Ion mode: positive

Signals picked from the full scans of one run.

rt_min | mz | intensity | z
15.19 | 482.469 | 4.1e1 | -
15.19 | 661.638 | 2.1e1 | -
15.19 | 258.893 | 1.2e1 | -
15.19 | 726.665 | 1.2e1 | -
15.20 | 576.543 | 5.3e1 | -
15.20 | 574.527 | 4.6e1 | -
15.20 | 165.990 | 4.5e1 | -
15.20 | 140.955 | 2.5e1 | -
15.20 | 652.667 | 2.4e1 | -
15.20 | 533.476 | 2.3e1 | -
15.20 | 698.659 | 1.5e1 | -
15.20 | 496.472 | 4.9e1 | -
15.20 | 515.343 | 4.2e1 | -
15.20 | 492.448 | 3.5e1 | -
15.20 | 658.617 | 2.8e1 | -
15.20 | 563.520 | 2.8e1 | -
15.20 | 603.555 | 2.5e1 | -
15.20 | 507.464 | 2.4e1 | -
15.20 | 478.445 | 2.0e1 | -
15.20 | 514.506 | 1.6e1 | -
15.21 | 540.530 | 6.4e1 | -
15.21 | 115.964 | 6.0e1 | -
15.21 | 532.484 | 4.2e1 | -
15.21 | 521.475 | 2.4e1 | -
15.21 | 497.484 | 2.1e1 | -
15.21 | 472.475 | 1.2e1 | -
15.21 | 226.947 | 1.1e1 | -
15.21 | 111.955 | 9.4e0 | -
15.22 | 560.504 | 5.4e1 | -
15.22 | 101.007 | 4.2e1 | -
15.22 | 572.513 | 3.5e1 | -
15.22 | 621.605 | 3.4e1 | -
15.22 | 470.459 | 3.0e1 | -
15.22 | 676.655 | 2.8e1 | -
15.22 | 623.619 | 2.8e1 | -
15.22 | 143.062 | 2.5e1 | -
15.22 | 140.960 | 2.1e1 | -
15.22 | 472.330 | 1.6e1 | -
15.23 | 628.560 | 2.9e1 | -
15.23 | 600.532 | 2.9e1 | -
